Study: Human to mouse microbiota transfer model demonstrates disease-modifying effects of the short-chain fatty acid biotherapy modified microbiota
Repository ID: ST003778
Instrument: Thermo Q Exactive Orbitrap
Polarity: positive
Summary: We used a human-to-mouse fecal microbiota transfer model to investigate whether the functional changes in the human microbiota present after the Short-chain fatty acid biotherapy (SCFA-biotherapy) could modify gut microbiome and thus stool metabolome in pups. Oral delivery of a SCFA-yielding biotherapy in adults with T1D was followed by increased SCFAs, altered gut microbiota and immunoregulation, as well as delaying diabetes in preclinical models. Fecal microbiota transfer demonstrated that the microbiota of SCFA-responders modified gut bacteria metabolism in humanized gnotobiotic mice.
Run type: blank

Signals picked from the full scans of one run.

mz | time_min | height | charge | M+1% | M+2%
340.2035 | 27.53 | 1.5e6 | - | - | -
215.1757 | 27.53 | 1.3e6 | - | - | -
199.1699 | 27.53 | 1.1e6 | - | - | -
100.0758 | 27.53 | 9.6e5 | - | - | -
197.1291 | 27.53 | 9.5e5 | - | - | -
149.1176 | 27.53 | 8.9e5 | - | - | -
453.2585 | 27.53 | 8.9e5 | 3 | 43 | -
338.3420 | 27.53 | 8.9e5 | - | - | -
256.2639 | 27.53 | 8.1e5 | - | - | -
156.1387 | 27.53 | 6.8e5 | - | - | -
370.2333 | 27.53 | 6.6e5 | - | - | -
194.1546 | 27.53 | 6.6e5 | - | - | -
187.1448 | 27.53 | 6.3e5 | - | - | -
150.0271 | 27.53 | 5.8e5 | - | - | -
202.2170 | 27.53 | 5.7e5 | - | - | -
117.0912 | 27.53 | 5.5e5 | - | - | -
156.1135 | 27.53 | 4.9e5 | - | - | -
261.1600 | 27.53 | 4.2e5 | - | - | -
280.2642 | 27.53 | 4.2e5 | - | - | -
211.1701 | 27.53 | 3.3e5 | - | - | -
198.1132 | 27.53 | 3.1e5 | - | - | -
453.8458 | 27.54 | 6.9e6 | 1 | 10 | -
276.7284 | 27.54 | 5.9e6 | - | - | -
497.3383 | 27.54 | 4.4e6 | 1 | 35 | -
316.1891 | 27.54 | 2.1e6 | - | - | -
171.1497 | 27.54 | 9.7e5 | - | - | -
348.2576 | 27.54 | 8.1e5 | - | - | -
173.1655 | 27.54 | 8.0e5 | - | - | -
262.1800 | 27.54 | 5.3e5 | - | - | -
286.2012 | 27.54 | 4.7e5 | - | - | -
259.1692 | 27.54 | 4.7e5 | - | - | -
163.1121 | 27.54 | 3.6e5 | - | - | -
186.1494 | 27.54 | 3.4e5 | - | - | -
283.1657 | 27.54 | 3.4e5 | - | - | -
352.3058 | 27.54 | 3.3e5 | - | - | -
241.1550 | 27.54 | 3.2e5 | - | - | -
340.2598 | 27.56 | 3.7e8 | 2 | 40 | -
453.3443 | 27.56 | 2.4e8 | - | - | -
383.2177 | 27.56 | 3.4e6 | 1 | 23 | -
472.3778 | 27.56 | 2.4e6 | - | - | -
272.2589 | 27.56 | 1.1e6 | - | - | -
113.3347 | 27.56 | 6.9e5 | - | - | -
344.1578 | 27.56 | 6.6e5 | - | - | -
247.1808 | 27.56 | 6.5e5 | - | - | -
214.1808 | 27.56 | 6.4e5 | - | - | -
379.2386 | 27.56 | 6.3e5 | - | - | -
310.2012 | 27.56 | 6.0e5 | - | - | -
193.1341 | 27.56 | 5.5e5 | - | - | -
219.1750 | 27.56 | 5.2e5 | - | - | -
100.1091 | 27.56 | 5.0e5 | - | - | -
255.2077 | 27.56 | 4.9e5 | - | - | -
89.0711 | 27.56 | 4.2e5 | - | - | -
679.5120 | 27.57 | 7.6e7 | 1 | 43 | 10
228.1793 | 27.57 | 1.6e7 | 1 | 9 | -
455.3502 | 27.57 | 1.1e7 | 1 | 12 | -
696.5388 | 27.57 | 1.0e7 | 1 | 40 | -
351.2507 | 27.57 | 4.7e6 | - | - | -
701.4946 | 27.57 | 3.7e6 | 1 | 33 | -
331.2546 | 27.57 | 3.3e6 | - | - | -
227.6776 | 27.57 | 2.8e6 | - | - | -
192.1388 | 27.57 | 1.4e6 | - | - | -
227.1995 | 27.57 | 1.3e6 | - | - | -
329.0060 | 27.57 | 1.0e6 | - | - | -
337.1985 | 27.57 | 8.6e5 | - | - | -
476.3286 | 27.57 | 8.2e5 | - | - | -
129.1025 | 27.57 | 7.5e5 | - | - | -
362.2418 | 27.57 | 7.2e5 | - | - | -
252.1594 | 27.57 | 6.6e5 | - | - | -
169.1341 | 27.57 | 5.2e5 | - | - | -
232.1812 | 27.57 | 4.8e5 | - | - | -
274.1808 | 27.57 | 4.5e5 | - | - | -
193.1428 | 27.57 | 3.9e5 | - | - | -
85.1270 | 27.57 | 3.2e5 | - | - | -
195.1235 | 27.59 | 8.1e5 | - | - | -
185.1290 | 27.59 | 5.0e5 | - | - | -
168.1138 | 27.59 | 3.8e5 | - | - | -
210.1858 | 27.60 | 9.8e5 | - | - | -
130.0866 | 27.60 | 5.1e5 | - | - | -
159.1130 | 27.60 | 4.6e5 | - | - | -
219.0477 | 27.60 | 4.3e5 | - | - | -
157.1341 | 27.60 | 4.1e5 | - | - | -
249.1587 | 27.60 | 4.0e5 | - | - | -
348.7603 | 27.60 | 3.8e5 | - | - | -
243.1705 | 27.60 | 3.7e5 | - | - | -
166.0868 | 27.62 | 7.2e5 | - | - | -
236.0743 | 27.62 | 6.8e5 | - | - | -
250.1796 | 27.62 | 4.7e5 | - | - | -
680.4531 | 27.62 | 4.4e5 | - | - | -
226.1806 | 27.62 | 4.2e5 | - | - | -
340.3162 | 27.63 | 1.6e6 | 2 | 36 | -
340.6897 | 27.63 | 9.3e5 | - | - | -
224.1859 | 27.63 | 4.9e5 | - | - | -
158.1180 | 27.63 | 4.1e5 | - | - | -
144.1021 | 27.63 | 3.1e5 | - | - | -
150.1129 | 27.65 | 1.1e6 | - | - | -
248.1648 | 27.65 | 7.3e5 | - | - | -
340.0960 | 27.65 | 5.4e5 | - | - | -
163.1234 | 27.65 | 4.7e5 | - | - | -
117.0701 | 27.65 | 3.6e5 | - | - | -
111.0556 | 27.65 | 3.1e5 | - | - | -
225.1967 | 27.66 | 3.3e6 | 1 | 20 | -
682.5207 | 27.66 | 1.3e6 | - | - | -
340.7181 | 27.66 | 9.2e5 | - | - | -
177.1279 | 27.66 | 3.6e5 | - | - | -
124.0396 | 27.66 | 3.0e5 | - | - | -
180.1025 | 27.68 | 1.3e6 | - | - | -
178.1234 | 27.68 | 5.0e5 | - | - | -
229.2004 | 27.68 | 4.7e5 | - | - | -
340.0897 | 27.68 | 4.5e5 | - | - | -
253.0470 | 27.69 | 5.8e5 | - | - | -
340.8052 | 27.71 | 8.0e5 | - | - | -
326.2631 | 27.71 | 3.2e5 | - | - | -
453.2384 | 27.72 | 5.9e5 | - | - | -
464.3352 | 27.74 | 2.7e5 | - | - | -
250.0517 | 27.76 | 3.4e5 | - | - | -
88.0758 | 27.76 | 3.4e5 | - | - | -
151.0968 | 27.76 | 3.0e5 | - | - | -
227.2149 | 27.77 | 4.5e5 | - | - | -
259.1690 | 27.77 | 3.2e5 | - | - | -
198.0049 | 27.79 | 1.2e6 | - | - | -
222.1129 | 27.79 | 5.2e5 | - | - | -
461.8570 | 27.79 | 4.1e5 | - | - | -
109.1014 | 27.79 | 3.2e5 | - | - | -
168.1135 | 27.79 | 2.9e5 | - | - | -
143.1184 | 27.79 | 2.8e5 | - | - | -
340.1924 | 27.80 | 1.1e6 | - | - | -
218.1545 | 27.80 | 6.7e5 | - | - | -
227.1525 | 27.80 | 4.8e5 | - | - | -
190.1081 | 27.80 | 3.4e5 | - | - | -
326.2821 | 27.80 | 3.3e5 | - | - | -
453.4669 | 27.80 | 3.3e5 | - | - | -
152.0709 | 27.82 | 3.2e5 | - | - | -
193.0971 | 27.83 | 3.8e5 | - | - | -
211.1081 | 27.83 | 3.0e5 | - | - | -
100.0759 | 27.88 | 6.0e5 | - | - | -
168.9465 | 27.89 | 6.1e5 | - | - | -
150.0917 | 27.89 | 3.7e5 | - | - | -
234.9181 | 27.91 | 6.3e5 | - | - | -
340.7060 | 27.93 | 3.0e5 | - | - | -
340.3397 | 27.94 | 7.2e5 | - | - | -
235.9131 | 27.94 | 3.0e5 | - | - | -
144.0657 | 27.96 | 3.1e5 | - | - | -
245.1399 | 27.96 | 2.7e5 | - | - | -
97.9915 | 27.97 | 5.3e5 | - | - | -
165.0663 | 27.99 | 4.3e5 | - | - | -
122.0603 | 28.00 | 4.3e5 | - | - | -
132.9650 | 28.03 | 2.9e5 | - | - | -
202.9221 | 28.06 | 2.8e5 | - | - | -
331.7558 | 28.08 | 1.4e6 | - | - | -
340.0888 | 28.08 | 4.1e5 | - | - | -
257.1502 | 28.08 | 2.7e5 | - | - | -
141.1140 | 28.11 | 3.4e5 | - | - | -
213.1785 | 28.17 | 8.5e5 | - | - | -
340.8291 | 28.17 | 7.0e5 | - | - | -
299.2593 | 28.17 | 3.7e5 | - | - | -
340.2040 | 28.22 | 1.3e6 | - | - | -
453.2590 | 28.22 | 5.9e5 | - | - | -
302.5659 | 28.22 | 5.1e5 | - | - | -
227.2132 | 28.22 | 3.9e5 | - | - | -
343.3064 | 28.23 | 9.3e5 | - | - | -
316.2858 | 28.23 | 4.5e5 | - | - | -
277.2300 | 28.25 | 2.5e6 | - | - | -
241.1552 | 28.25 | 2.9e5 | - | - | -
679.6332 | 28.26 | 5.4e5 | - | - | -
464.3350 | 28.26 | 3.3e5 | - | - | -
145.9859 | 28.28 | 3.5e5 | - | - | -
277.7312 | 28.30 | 5.9e5 | - | - | -
340.7048 | 28.30 | 4.5e5 | - | - | -
435.3310 | 28.30 | 3.7e5 | - | - | -
498.3205 | 28.31 | 5.7e5 | - | - | -
340.3157 | 28.33 | 1.2e6 | - | - | -
515.3509 | 28.33 | 2.9e5 | - | - | -
701.4944 | 28.34 | 3.4e6 | 1 | 40 | -
462.3553 | 28.34 | 5.7e5 | - | - | -
112.0871 | 28.36 | 8.8e5 | - | - | -
235.9135 | 28.36 | 4.8e5 | - | - | -
359.2363 | 28.36 | 3.8e5 | - | - | -
160.0973 | 28.36 | 2.8e5 | - | - | -
340.3274 | 28.37 | 1.9e6 | - | - | -
453.4489 | 28.37 | 7.0e5 | - | - | -
352.2532 | 28.37 | 6.8e5 | - | - | -
100.1091 | 28.37 | 3.6e5 | - | - | -
227.1526 | 28.39 | 4.9e5 | - | - | -
340.0957 | 28.40 | 5.3e5 | 3 | 72 | -
349.2649 | 28.40 | 4.3e5 | - | - | -
340.4152 | 28.40 | 4.1e5 | - | - | -
210.1495 | 28.40 | 3.3e5 | - | - | -
163.1333 | 28.40 | 2.8e5 | - | - | -
340.2168 | 28.42 | 2.5e6 | 2 | 35 | -
340.1809 | 28.42 | 1.5e6 | - | - | -
95.0605 | 28.42 | 4.1e5 | - | - | -
145.9860 | 28.42 | 3.4e5 | - | - | -
453.0915 | 28.42 | 2.7e5 | - | - | -
202.9220 | 28.43 | 3.1e5 | - | - | -
233.9154 | 28.45 | 8.0e5 | - | - | -
235.9133 | 28.45 | 5.6e5 | - | - | -
271.2269 | 28.45 | 4.8e5 | - | - | -
146.1656 | 28.45 | 3.7e5 | - | - | -
234.1858 | 28.45 | 3.6e5 | - | - | -
156.1136 | 28.45 | 3.3e5 | - | - | -
